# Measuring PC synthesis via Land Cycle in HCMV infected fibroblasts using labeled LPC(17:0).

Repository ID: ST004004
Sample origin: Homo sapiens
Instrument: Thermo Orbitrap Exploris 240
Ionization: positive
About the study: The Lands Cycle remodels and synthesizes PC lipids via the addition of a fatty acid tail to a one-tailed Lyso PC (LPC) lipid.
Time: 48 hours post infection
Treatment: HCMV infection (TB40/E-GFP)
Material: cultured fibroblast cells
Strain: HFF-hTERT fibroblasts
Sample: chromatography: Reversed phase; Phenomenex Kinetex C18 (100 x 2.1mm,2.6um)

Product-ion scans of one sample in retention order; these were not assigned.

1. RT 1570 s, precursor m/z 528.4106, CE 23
	{158.1411, 45%}
	{165.8209, 42%}
	{202.0894, 100%}
	{373.6678, 49%}

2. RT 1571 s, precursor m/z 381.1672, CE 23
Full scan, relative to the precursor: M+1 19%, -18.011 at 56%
	{63.8849, 6%}
	{67.9843, 5%}
	{68.0170, 6%}
	{68.0760, 5%}
	{104.9868, 6%}
	{131.0817, 6%}
	{136.1626, 6%}
	{228.9702, 7%}
	{368.3640, 6%}
	{381.1671, 100%}

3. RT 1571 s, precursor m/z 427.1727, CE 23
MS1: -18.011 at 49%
	{69.9792, 20%}
	{125.1395, 21%}
	{228.9676, 34%}
	{330.7118, 21%}
	{427.1711, 100%}

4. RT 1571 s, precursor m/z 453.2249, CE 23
	{76.9364, 24%}
	{88.9781, 29%}
	{93.9498, 27%}
	{151.1775, 25%}
	{171.0793, 25%}
	{186.0311, 25%}
	{189.0986, 32%}
	{453.2254, 100%}

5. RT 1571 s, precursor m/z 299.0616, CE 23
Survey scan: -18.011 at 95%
	{58.8998, 39%}
	{82.0406, 47%}
	{98.0288, 44%}
	{119.0417, 45%}
	{125.1301, 44%}
	{165.0784, 45%}
	{202.0895, 97%}
	{225.1274, 100%}
	{299.0621, 80%}

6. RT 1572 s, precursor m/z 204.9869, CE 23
	{64.9623, 9%}
	{70.0664, 9%}
	{88.9784, 13%}
	{164.1959, 9%}
	{204.9868, 100%}

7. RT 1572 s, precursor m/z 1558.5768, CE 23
	{160.2294, 74%}
	{263.4232, 90%}
	{277.9830, 71%}
	{302.5430, 70%}
	{330.3999, 90%}
	{350.1397, 80%}
	{526.6148, 71%}
	{588.2615, 78%}
	{724.7439, 79%}
	{756.7965, 91%}
	{779.5640, 100%}
	{794.8862, 81%}

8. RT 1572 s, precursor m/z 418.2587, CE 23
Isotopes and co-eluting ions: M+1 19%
	{51.0050, 84%}
	{51.0452, 100%}
	{66.0960, 84%}
	{219.1917, 97%}
	{258.9049, 93%}

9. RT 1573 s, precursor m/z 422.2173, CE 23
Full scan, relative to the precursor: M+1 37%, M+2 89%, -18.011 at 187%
	{78.8769, 83%}
	{88.9783, 81%}
	{95.0700, 92%}
	{111.0791, 81%}
	{122.9769, 83%}
	{138.1830, 76%}
	{169.1923, 92%}
	{271.8638, 78%}
	{311.2349, 100%}
	{393.6836, 92%}

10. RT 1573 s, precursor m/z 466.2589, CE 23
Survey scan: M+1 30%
	{54.1253, 98%}
	{65.2217, 80%}
	{66.8518, 89%}
	{75.8452, 100%}
	{129.2119, 86%}
	{180.7864, 99%}
	{230.3633, 99%}
	{307.6393, 91%}
	{349.1747, 93%}
	{366.4571, 99%}
	{367.0777, 96%}

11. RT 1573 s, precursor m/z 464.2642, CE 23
	{55.8922, 85%}
	{90.9379, 94%}
	{121.8578, 84%}
	{153.8682, 95%}
	{178.9482, 94%}
	{191.9719, 98%}
	{228.9708, 99%}
	{434.7248, 100%}

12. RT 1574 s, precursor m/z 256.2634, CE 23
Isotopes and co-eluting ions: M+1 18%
	{238.8041, 1%}
	{256.2633, 100%}

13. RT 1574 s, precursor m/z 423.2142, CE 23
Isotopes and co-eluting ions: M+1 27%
	{100.0903, 4%}
	{146.8288, 5%}
	{204.8520, 5%}
	{209.2182, 4%}
	{228.9638, 10%}
	{229.8130, 4%}
	{240.9187, 5%}
	{307.6718, 4%}
	{342.2924, 4%}
	{342.3206, 5%}
	{423.2141, 100%}

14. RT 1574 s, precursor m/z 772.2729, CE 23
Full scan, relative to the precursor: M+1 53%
	{128.8938, 87%}
	{150.1370, 100%}
	{150.1723, 87%}
	{157.1902, 92%}
	{216.2087, 85%}
	{239.0535, 82%}
	{295.1037, 83%}
	{300.2261, 82%}
	{305.3076, 79%}
	{475.4667, 79%}

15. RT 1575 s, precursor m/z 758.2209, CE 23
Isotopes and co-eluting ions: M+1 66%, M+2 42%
	{107.9671, 5%}
	{124.0860, 5%}
	{149.0454, 13%}
	{167.0553, 5%}
	{168.2188, 5%}
	{178.8339, 5%}
	{202.0895, 8%}
	{221.0847, 19%}
	{225.0434, 7%}
	{239.0952, 16%}
	{249.8643, 5%}
	{281.0517, 20%}
	{299.0616, 100%}
	{303.0118, 5%}
	{321.1493, 4%}
	{341.0184, 13%}
	{355.0694, 42%}
	{359.0281, 41%}
	{415.0369, 47%}
	{429.0886, 63%}
	{503.1075, 45%}
	{758.2172, 8%}

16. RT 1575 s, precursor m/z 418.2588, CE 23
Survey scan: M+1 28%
	{80.0885, 77%}
	{88.9173, 66%}
	{199.8361, 66%}
	{228.9629, 100%}
	{314.7383, 70%}
	{332.0424, 93%}
	{397.2054, 76%}

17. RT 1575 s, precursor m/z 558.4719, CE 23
	{60.9716, 50%}
	{112.1068, 44%}
	{112.1296, 42%}
	{159.8783, 44%}
	{182.8181, 53%}
	{202.0894, 100%}

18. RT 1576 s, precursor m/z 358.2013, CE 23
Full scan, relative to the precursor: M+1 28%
	{88.9782, 100%}
	{113.0312, 67%}
	{116.9097, 70%}
	{152.9582, 72%}
	{156.1100, 75%}
	{210.8873, 83%}
	{345.2429, 74%}

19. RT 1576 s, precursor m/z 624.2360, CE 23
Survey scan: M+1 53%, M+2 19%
	{74.9216, 80%}
	{111.1191, 93%}
	{300.2111, 84%}
	{390.8473, 78%}
	{473.1512, 100%}

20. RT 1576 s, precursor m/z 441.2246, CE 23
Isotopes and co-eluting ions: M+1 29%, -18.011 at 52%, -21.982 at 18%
	{176.8869, 3%}
	{304.7004, 3%}
	{395.4601, 3%}
	{441.2245, 100%}

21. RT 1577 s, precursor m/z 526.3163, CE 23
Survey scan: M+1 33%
	{77.0289, 53%}
	{80.9246, 50%}
	{88.9783, 49%}
	{202.0659, 100%}
	{240.1292, 55%}
	{248.9517, 49%}
	{252.2582, 54%}
	{394.8989, 52%}

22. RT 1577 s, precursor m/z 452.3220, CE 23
	{76.9630, 16%}
	{114.8809, 17%}
	{116.8375, 16%}
	{179.0130, 13%}
	{202.0781, 100%}
	{265.8419, 16%}
	{367.0637, 14%}
	{369.1339, 17%}

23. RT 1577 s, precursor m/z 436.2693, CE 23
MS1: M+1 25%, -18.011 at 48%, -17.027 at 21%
	{54.0613, 17%}
	{124.8598, 14%}
	{128.0473, 16%}
	{196.7669, 15%}
	{202.0778, 100%}
	{203.0819, 19%}
	{228.9590, 36%}
	{228.9719, 17%}

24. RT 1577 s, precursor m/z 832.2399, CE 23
	{155.0731, 8%}
	{202.0782, 43%}
	{203.0821, 12%}
	{221.0836, 13%}
	{228.9641, 37%}
	{281.0520, 22%}
	{299.0625, 41%}
	{355.0704, 100%}
	{429.0892, 13%}
	{623.1293, 9%}
	{624.4277, 12%}
	{645.5206, 10%}
	{657.9551, 9%}
	{800.2386, 10%}

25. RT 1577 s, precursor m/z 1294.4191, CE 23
	{202.0783, 100%}
	{203.9306, 26%}
	{204.9974, 22%}
	{228.9673, 29%}
	{264.8003, 21%}
	{371.4539, 24%}
	{404.9077, 23%}
	{408.3758, 23%}
	{456.8954, 20%}
	{458.1066, 21%}
	{792.6701, 22%}
	{922.3851, 24%}
	{1112.6123, 27%}

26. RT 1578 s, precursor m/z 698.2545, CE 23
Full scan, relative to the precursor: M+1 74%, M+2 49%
	{128.1526, 16%}
	{202.0780, 100%}
	{226.9760, 18%}
	{228.9675, 38%}
	{283.9372, 17%}
	{295.1023, 20%}
	{388.7632, 16%}

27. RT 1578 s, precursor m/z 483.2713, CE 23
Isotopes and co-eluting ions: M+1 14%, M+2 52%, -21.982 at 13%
	{86.9679, 20%}
	{103.8658, 18%}
	{119.9397, 20%}
	{141.1386, 19%}
	{202.0780, 100%}
	{228.9668, 34%}

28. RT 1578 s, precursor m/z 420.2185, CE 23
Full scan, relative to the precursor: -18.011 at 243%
	{73.4204, 21%}
	{119.4260, 20%}
	{127.2613, 22%}
	{137.3329, 19%}
	{194.6380, 20%}
	{202.0776, 100%}
	{222.7750, 25%}
	{227.1984, 22%}

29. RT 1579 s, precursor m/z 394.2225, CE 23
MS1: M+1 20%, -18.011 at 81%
	{65.0464, 20%}
	{69.8952, 20%}
	{202.0780, 100%}
	{203.0823, 23%}
	{331.2434, 20%}
	{377.3154, 22%}

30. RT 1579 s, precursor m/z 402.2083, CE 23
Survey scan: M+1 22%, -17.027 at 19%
	{84.1142, 12%}
	{85.0999, 11%}
	{88.9204, 11%}
	{92.8861, 11%}
	{202.0777, 100%}
	{203.0822, 18%}
	{228.9622, 18%}
	{293.2848, 13%}
